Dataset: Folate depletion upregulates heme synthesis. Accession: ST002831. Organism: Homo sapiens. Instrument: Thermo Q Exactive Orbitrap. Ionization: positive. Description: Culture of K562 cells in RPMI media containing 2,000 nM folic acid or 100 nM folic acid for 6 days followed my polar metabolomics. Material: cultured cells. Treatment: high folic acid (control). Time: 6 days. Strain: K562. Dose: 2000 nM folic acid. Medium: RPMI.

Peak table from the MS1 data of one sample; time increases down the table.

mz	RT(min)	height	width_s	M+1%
108.045	3.26	2.3e5	9	-
261.072	3.26	2.3e5	9	-
232.129	3.26	2.3e5	9	-
301.056	3.26	2.1e5	15	-
363.140	3.26	2.0e5	13	-
224.117	3.26	1.8e5	9	-
173.056	3.29	1.5e6	13	-
155.045	3.29	1.4e6	24	-
266.135	3.29	1.3e6	13	-
384.150	3.29	9.1e5	19	-
206.103	3.29	8.7e5	26	-
126.066	3.29	4.5e5	19	-
145.097	3.29	3.7e5	15	-
315.119	3.29	2.9e5	47	-
226.082	3.29	2.3e5	9	-
164.035	3.29	2.3e5	13	-
267.098	3.29	2.2e5	24	-
165.066	3.29	2.1e5	11	-
181.061	3.29	1.9e5	15	-
300.092	3.33	1.5e6	22	-
231.098	3.33	1.2e6	24	-
420.131	3.33	8.2e5	9	-
368.136	3.33	8.1e5	9	-
544.131	3.33	7.5e5	15	-
345.110	3.33	6.7e5	9	-
426.178	3.33	6.1e5	9	-
368.155	3.33	5.9e5	13	-
209.092	3.33	4.4e5	26	-
275.124	3.33	4.2e5	24	-
350.126	3.33	4.0e5	13	-
218.114	3.33	4.0e5	9	-
410.146	3.33	3.9e5	9	-
204.051	3.33	3.7e5	15	-
419.131	3.33	3.3e5	15	-
174.040	3.33	3.1e5	22	-
374.109	3.33	2.9e5	22	-
176.038	3.33	2.4e5	11	-
127.039	3.33	2.0e5	9	-
154.045	3.33	1.8e5	17	-
360.129	3.36	1.2e6	17	-
